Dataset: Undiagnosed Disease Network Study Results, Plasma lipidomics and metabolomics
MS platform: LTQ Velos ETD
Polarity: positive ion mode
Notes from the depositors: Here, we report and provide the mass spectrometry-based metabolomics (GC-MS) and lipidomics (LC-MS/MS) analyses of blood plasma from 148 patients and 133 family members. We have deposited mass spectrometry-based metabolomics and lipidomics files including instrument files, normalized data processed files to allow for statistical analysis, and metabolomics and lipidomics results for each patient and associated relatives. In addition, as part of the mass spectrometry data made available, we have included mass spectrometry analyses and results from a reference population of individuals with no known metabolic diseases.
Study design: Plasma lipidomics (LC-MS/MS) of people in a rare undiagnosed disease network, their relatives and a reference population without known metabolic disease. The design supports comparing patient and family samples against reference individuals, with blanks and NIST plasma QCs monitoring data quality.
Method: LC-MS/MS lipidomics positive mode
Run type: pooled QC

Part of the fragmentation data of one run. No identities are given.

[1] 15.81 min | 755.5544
m/z | Abund %
--- | ---
184.0732 | 100.0
185.0770 | 11.8
272.2964 | 4.6
570.5473 | 64.6

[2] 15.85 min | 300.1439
m/z | Abund %
--- | ---
167.1030 | 17.2
169.1940 | 5.7
179.0632 | 6.7
192.1620 | 7.8
197.1101 | 8.3
225.2334 | 8.9
240.0924 | 4.9
240.9335 | 9.4
246.1889 | 10.1
254.2007 | 6.1
265.2293 | 32.8
282.2095 | 38.4
283.1900 | 100.0

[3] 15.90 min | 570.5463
m/z | Abund %
--- | ---
121.0809 | 4.7
123.0337 | 5.7
135.0633 | 10.9
137.0469 | 6.1
149.0541 | 5.3
225.1659 | 46.0
254.2603 | 26.8
272.2809 | 100.0
328.3159 | 15.2
496.4940 | 12.3
553.4828 | 4.2

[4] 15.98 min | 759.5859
m/z | Abund %
--- | ---
184.0312 | 36.6
281.2336 | 41.2
282.2592 | 30.6
429.2047 | 22.0
475.4158 | 19.9
503.2401 | 26.2
504.1636 | 53.7
505.0395 | 29.6
570.7028 | 51.6
572.5642 | 24.1
573.6052 | 25.1
574.6099 | 19.4
645.4055 | 28.7
697.4944 | 42.1
698.7971 | 20.3
699.5483 | 55.4
700.5052 | 99.1
701.5488 | 59.1
713.6681 | 25.3
729.0470 | 24.2
741.4931 | 100.0
742.4558 | 67.7

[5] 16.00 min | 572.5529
m/z | Abund %
--- | ---
120.9933 | 6.0
123.0391 | 6.2
135.0201 | 12.9
136.0568 | 6.7
137.0510 | 6.8
149.0816 | 6.7
150.0615 | 5.1
151.0455 | 5.3
158.1492 | 4.6
163.0915 | 5.5
207.1755 | 4.6
225.1495 | 50.0
226.1682 | 37.4
254.2701 | 22.0
255.2823 | 23.4
272.2743 | 90.9
273.2852 | 100.0
274.2659 | 10.2
328.2803 | 12.9
329.2978 | 15.4
497.4911 | 19.4
498.5820 | 5.6

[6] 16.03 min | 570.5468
m/z | Abund %
--- | ---
123.0787 | 5.6
135.1218 | 10.2
137.0826 | 4.7
207.2014 | 6.3
225.2042 | 41.2
254.3071 | 23.8
271.2784 | 7.9
272.3086 | 100.0
328.3261 | 14.9
496.6006 | 9.9
570.5505 | 46.5

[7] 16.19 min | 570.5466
m/z | Abund %
--- | ---
123.0469 | 7.7
135.1395 | 11.1
137.0688 | 6.6
149.0359 | 5.5
151.1226 | 5.6
158.1559 | 4.4
172.1481 | 6.1
225.1732 | 50.9
254.2418 | 20.4
271.3235 | 9.1
272.2926 | 100.0
328.2798 | 11.5
371.1937 | 6.8
496.4353 | 11.8
552.5480 | 5.2
553.4547 | 13.0

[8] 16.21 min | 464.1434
m/z | Abund %
--- | ---
92.0691 | 4.7
115.9126 | 4.2
147.0641 | 6.8
149.0450 | 22.1
151.0413 | 9.5
170.0286 | 5.1
176.9056 | 4.8
270.8895 | 4.7
324.9551 | 6.7
326.9791 | 5.3
341.0212 | 15.5
342.0144 | 14.1
343.0155 | 100.0
348.1990 | 4.4
359.0303 | 6.2
360.0323 | 10.6
360.2775 | 4.9
361.0265 | 78.5
431.0873 | 35.3

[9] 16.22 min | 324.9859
m/z | Abund %
--- | ---
113.0997 | 10.3
151.0967 | 4.1
167.1320 | 4.4
193.1776 | 19.4
225.2611 | 9.2
226.9973 | 11.9
236.2832 | 4.2
237.2957 | 10.0
239.2021 | 5.9
247.2089 | 4.9
251.2292 | 19.9
264.1832 | 13.7
265.2857 | 14.5
267.1813 | 7.9
291.2675 | 9.4
296.2532 | 14.6
297.1768 | 5.0
306.2218 | 12.5
307.2401 | 100.0
308.1523 | 8.7

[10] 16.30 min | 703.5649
m/z | Abund %
--- | ---
184.0451 | 100.0
185.0127 | 31.2
186.0317 | 10.6
684.5325 | 4.8
685.5518 | 13.5

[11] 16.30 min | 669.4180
m/z | Abund %
--- | ---
115.8735 | 8.8
192.8616 | 11.5
304.8948 | 9.2
340.9964 | 10.6
405.0687 | 10.8
499.2407 | 100.0
545.4778 | 16.1
555.3014 | 93.1
571.0648 | 13.2
587.3038 | 11.1
611.3638 | 23.1
640.8774 | 11.8

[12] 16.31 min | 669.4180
m/z | Abund %
--- | ---
311.3404 | 5.4
539.2458 | 4.1
544.4745 | 14.4
545.5078 | 10.9
610.6041 | 10.3
611.3442 | 100.0
613.0096 | 4.5
623.5251 | 5.0
650.8232 | 6.7
651.5623 | 11.6
652.5524 | 6.5
660.1502 | 4.9

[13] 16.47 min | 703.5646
m/z | Abund %
--- | ---
183.9866 | 100.0
184.9788 | 33.7
185.9953 | 13.2
685.4840 | 15.9

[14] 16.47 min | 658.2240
m/z | Abund %
--- | ---
163.0606 | 6.1
237.0795 | 100.0
238.0802 | 31.1
239.0761 | 42.2
311.0983 | 5.1

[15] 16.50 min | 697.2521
m/z | Abund %
--- | ---
262.1697 | 4.8
451.3740 | 4.7
504.5676 | 9.8
514.5488 | 5.3
516.5300 | 73.9
517.4659 | 55.1
518.5231 | 10.8
519.5455 | 7.9
534.4474 | 25.2
535.4955 | 10.3
638.4286 | 100.0
639.2676 | 5.0
641.4575 | 4.8
679.5738 | 15.3
680.4190 | 11.7

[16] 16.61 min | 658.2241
m/z | Abund %
--- | ---
163.0607 | 5.8
237.0795 | 100.0
238.0799 | 29.1
239.0760 | 40.9

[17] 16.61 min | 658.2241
m/z | Abund %
--- | ---
237.0313 | 10.6
239.0327 | 5.7
608.4512 | 11.2
609.1322 | 100.0

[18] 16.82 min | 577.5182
m/z | Abund %
--- | ---
121.1274 | 7.9
123.1257 | 7.6
135.0304 | 19.4
137.0298 | 18.3
149.0941 | 12.0
151.0836 | 11.1
153.0990 | 5.3
163.1353 | 11.0
165.1355 | 8.7
219.1831 | 13.8
221.1833 | 5.9
237.2034 | 57.6
239.2152 | 39.2
247.2446 | 16.9
265.2397 | 90.7
267.2567 | 32.0
293.1627 | 9.9
321.2829 | 11.8
503.5677 | 28.6
521.4305 | 5.1
559.4728 | 18.1
577.5258 | 100.0

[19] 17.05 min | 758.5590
m/z | Abund %
--- | ---
184.0159 | 100.0
184.9991 | 31.5
186.0110 | 10.5

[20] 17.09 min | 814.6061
m/z | Abund %
--- | ---
146.9817 | 43.5
184.0733 | 54.2
513.2410 | 4.4
609.4896 | 20.3
631.4697 | 100.0
755.4616 | 15.4

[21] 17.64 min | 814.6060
m/z | Abund %
--- | ---
184.0733 | 100.0
502.3296 | 39.0
503.3325 | 17.0
796.5786 | 13.2
797.5784 | 5.5

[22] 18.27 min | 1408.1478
m/z | Abund %
--- | ---
703.5642 | 91.7
704.5396 | 100.0
705.5310 | 16.1
718.4772 | 4.1
886.5876 | 57.3
887.6038 | 72.1
888.5886 | 14.1

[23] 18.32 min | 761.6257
m/z | Abund %
--- | ---
184.0181 | 100.0
283.0569 | 20.4
478.3279 | 33.4
502.4958 | 25.8
503.4374 | 32.2
504.5029 | 20.4
506.1807 | 19.7
526.2924 | 21.2
578.5024 | 16.4
581.2908 | 32.0
599.5519 | 24.2
610.0872 | 31.2
621.9099 | 29.3
633.9359 | 72.3
634.9351 | 27.6
702.5505 | 20.7
703.6520 | 81.8
719.5005 | 25.7
732.4131 | 68.2
733.0406 | 36.6
743.6518 | 93.7
744.5974 | 27.0

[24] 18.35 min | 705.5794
m/z | Abund %
--- | ---
184.0733 | 100.0
185.0769 | 26.0
186.0777 | 10.3

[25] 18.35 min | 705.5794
m/z | Abund %
--- | ---
184.0565 | 100.0
185.0278 | 29.7
186.0621 | 11.8
686.6369 | 4.6
687.5678 | 11.9

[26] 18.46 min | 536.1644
m/z | Abund %
--- | ---
147.0658 | 15.7
149.0450 | 49.7
167.0556 | 6.0
221.0846 | 13.6
223.0638 | 10.5
281.0514 | 100.0
299.0620 | 66.7
326.9661 | 12.0
341.0181 | 15.5
344.9767 | 15.6
359.0290 | 10.4
415.0372 | 52.3

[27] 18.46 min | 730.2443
m/z | Abund %
--- | ---
184.0756 | 11.1
237.0667 | 16.2
681.0985 | 100.0

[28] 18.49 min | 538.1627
m/z | Abund %
--- | ---
147.0657 | 22.8
149.0449 | 77.1
150.0438 | 10.3
151.0415 | 23.0
167.0552 | 8.7
221.0845 | 15.2
223.0666 | 11.7
281.0513 | 81.3
282.0518 | 39.5
283.0485 | 100.0
299.0618 | 54.3
300.0624 | 25.5
301.0593 | 66.8
328.9635 | 15.0
341.0176 | 9.4
343.0159 | 17.5
344.9767 | 9.7
346.9744 | 17.8
361.0252 | 14.5
415.0368 | 11.4
416.0393 | 12.8
417.0351 | 93.2

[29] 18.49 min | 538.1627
m/z | Abund %
--- | ---
280.9918 | 10.0
281.9526 | 5.2
282.9774 | 13.4
505.0128 | 43.4
521.0224 | 100.0

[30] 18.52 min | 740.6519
m/z | Abund %
--- | ---
184.0372 | 100.0
185.0415 | 27.9
186.0790 | 7.2
599.4814 | 4.5
710.8226 | 8.3
722.6529 | 16.1

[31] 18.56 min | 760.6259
m/z | Abund %
--- | ---
146.9820 | 10.8
184.0736 | 58.0
185.0771 | 13.8
186.0779 | 4.8
577.5633 | 100.0
701.5569 | 40.7

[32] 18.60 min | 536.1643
m/z | Abund %
--- | ---
147.0657 | 14.5
149.0449 | 49.1
167.0556 | 5.6
221.0845 | 15.6
223.0639 | 10.3
281.0514 | 100.0
299.0619 | 65.1
326.9661 | 12.4
341.0178 | 15.5
344.9768 | 15.1
359.0290 | 10.1
415.0372 | 52.1

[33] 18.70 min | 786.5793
m/z | Abund %
--- | ---
124.9998 | 5.0
184.0733 | 100.0
185.0770 | 39.0
186.0777 | 36.0
187.0812 | 7.1

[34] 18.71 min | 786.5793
m/z | Abund %
--- | ---
184.0327 | 100.0
185.0153 | 47.8
186.0205 | 35.8
187.1520 | 6.3
645.5261 | 20.0
743.5254 | 27.0

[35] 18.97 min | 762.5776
m/z | Abund %
--- | ---
184.0734 | 100.0
185.0770 | 41.9
186.0778 | 46.4
187.0814 | 11.2

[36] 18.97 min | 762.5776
m/z | Abund %
--- | ---
184.0266 | 100.0
185.0244 | 57.6
186.0428 | 60.1
187.0022 | 16.5

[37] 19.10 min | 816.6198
m/z | Abund %
--- | ---
106.0109 | 4.3
125.0001 | 7.1
184.0734 | 100.0
278.1454 | 4.9
304.3164 | 4.5
349.2912 | 4.3
351.8536 | 4.7
370.2968 | 4.2
448.7737 | 4.5
499.2704 | 4.6
502.3320 | 12.7
504.3461 | 12.1
505.3522 | 5.6
526.3281 | 6.8
573.8154 | 4.5
640.1912 | 5.8
800.9648 | 4.6

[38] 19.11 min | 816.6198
m/z | Abund %
--- | ---
184.1935 | 15.1
502.4125 | 16.1
503.3831 | 12.9
504.4290 | 20.0
526.2399 | 4.9
527.3536 | 5.3
664.2028 | 8.0
674.8148 | 33.5
675.5642 | 30.4
757.6924 | 17.9
758.6020 | 100.0
799.5602 | 7.3

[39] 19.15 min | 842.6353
m/z | Abund %
--- | ---
183.9927 | 9.9
659.4855 | 10.1
783.4512 | 57.4
784.4878 | 100.0

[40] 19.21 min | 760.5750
m/z | Abund %
--- | ---
184.0180 | 100.0
185.0133 | 28.4
186.0294 | 11.7

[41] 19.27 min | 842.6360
m/z | Abund %
--- | ---
146.9819 | 36.2
184.0733 | 58.7
190.1568 | 4.0
200.2404 | 4.4
263.0039 | 4.6
451.9830 | 4.3
637.5209 | 16.6
659.5004 | 100.0
783.4929 | 16.9
794.3206 | 4.6
833.9593 | 4.8

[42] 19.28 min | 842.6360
m/z | Abund %
--- | ---
659.4501 | 12.8
783.4393 | 100.0
784.5628 | 48.5

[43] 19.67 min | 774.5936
m/z | Abund %
--- | ---
183.9589 | 100.0
184.9676 | 25.2
185.9677 | 7.7
385.1730 | 15.8
390.1923 | 43.2
649.4586 | 8.2
650.4188 | 18.3
715.4398 | 6.3
756.3829 | 7.8

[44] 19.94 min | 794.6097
m/z | Abund %
--- | ---
184.0073 | 72.2
611.4627 | 24.5
734.7264 | 9.3
735.4354 | 100.0

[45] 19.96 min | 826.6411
m/z | Abund %
--- | ---
184.1149 | 23.8
343.2175 | 10.3
462.4230 | 13.4
464.3499 | 7.8
478.1357 | 6.0
545.4208 | 6.1
552.3859 | 6.1
576.2646 | 7.6
584.3513 | 6.3
602.8894 | 6.4
603.5510 | 14.4
604.4919 | 5.9
643.6129 | 6.8
726.7314 | 6.4
765.5571 | 9.4
767.4061 | 100.0
768.6402 | 68.9
783.6769 | 6.7
791.6258 | 7.6
794.5860 | 30.8
797.1155 | 12.1
806.8254 | 9.3

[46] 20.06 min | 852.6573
m/z | Abund %
--- | ---
184.0284 | 7.3
465.4312 | 7.9
490.4032 | 12.8
585.5663 | 6.5
669.6597 | 5.7
711.5664 | 6.0
767.6151 | 9.4
791.3888 | 6.0
792.8613 | 35.2
793.6753 | 54.6
794.5662 | 100.0
795.6478 | 11.3
806.1560 | 6.3
816.6839 | 10.9
817.6013 | 25.5
821.9156 | 8.1
822.6184 | 6.7
831.6697 | 5.7
832.6486 | 15.1
833.6637 | 8.4
834.8510 | 12.9
835.4992 | 17.4

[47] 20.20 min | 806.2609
m/z | Abund %
--- | ---
237.0533 | 16.4
238.0638 | 4.6
239.0162 | 4.6
623.5914 | 9.9
747.4714 | 46.7
756.3440 | 14.3
757.1342 | 100.0

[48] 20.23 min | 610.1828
m/z | Abund %
--- | ---
147.0657 | 4.6
149.0449 | 14.9
221.0844 | 31.8
239.0951 | 9.4
266.9991 | 10.7
281.0513 | 19.4
285.0098 | 20.1
299.0617 | 13.5
355.0700 | 100.0
400.9845 | 15.3
415.0370 | 10.6
418.9951 | 4.4

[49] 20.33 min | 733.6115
m/z | Abund %
--- | ---
184.0734 | 100.0
185.0771 | 24.7
186.0778 | 10.4

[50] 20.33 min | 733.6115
m/z | Abund %
--- | ---
184.0597 | 100.0
185.0204 | 29.1
186.0958 | 9.1
715.5870 | 15.0

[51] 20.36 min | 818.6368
m/z | Abund %
--- | ---
184.0278 | 19.7
758.6811 | 6.0
759.5618 | 39.8
760.6555 | 100.0

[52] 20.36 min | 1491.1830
m/z | Abund %
--- | ---
731.5648 | 56.7
732.5714 | 43.5
760.5370 | 91.3
761.5435 | 72.3
774.6017 | 8.2
775.6107 | 5.8
943.5952 | 88.3
944.5834 | 100.0

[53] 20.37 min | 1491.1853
m/z | Abund %
--- | ---
731.5234 | 52.8
760.5173 | 89.2
774.4987 | 7.7
943.5226 | 100.0

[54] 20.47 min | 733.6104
m/z | Abund %
--- | ---
184.0733 | 100.0
185.0769 | 26.1
186.0778 | 10.4

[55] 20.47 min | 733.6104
m/z | Abund %
--- | ---
184.0408 | 100.0
185.0588 | 28.4
186.0108 | 12.8
715.5720 | 19.2

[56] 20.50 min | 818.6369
m/z | Abund %
--- | ---
184.0148 | 26.8
759.5795 | 17.7
760.5894 | 100.0

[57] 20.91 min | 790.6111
m/z | Abund %
--- | ---
184.0734 | 100.0
185.0771 | 39.8
186.0778 | 40.4
187.0813 | 8.5

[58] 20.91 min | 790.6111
m/z | Abund %
--- | ---
184.0001 | 100.0
184.9975 | 42.3
185.9951 | 47.9
187.0623 | 10.4
649.4617 | 7.0
747.4830 | 5.7

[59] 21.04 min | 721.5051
m/z | Abund %
--- | ---
183.9633 | 100.0
280.2031 | 92.0
281.1918 | 11.8
282.3014 | 24.8
504.5084 | 8.7
521.2201 | 13.9
547.2220 | 6.4
563.5562 | 7.6
575.7706 | 19.9
580.5084 | 32.5
591.2322 | 13.5
596.7378 | 7.2
597.7789 | 35.2
644.5336 | 9.2
661.5943 | 24.7
663.4413 | 8.6
675.1441 | 18.6
685.6741 | 7.2
687.5120 | 29.5
703.5681 | 33.8
704.2596 | 24.0
704.9182 | 7.9

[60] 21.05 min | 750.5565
m/z | Abund %
--- | ---
95.0855 | 4.7
146.9819 | 100.0
184.0735 | 58.0
185.0762 | 10.3
359.2582 | 6.1
361.2718 | 9.4
387.2883 | 13.9
390.2805 | 4.6
551.3322 | 6.1
603.5366 | 7.0
604.5389 | 30.2
625.5163 | 11.6
626.5198 | 34.8
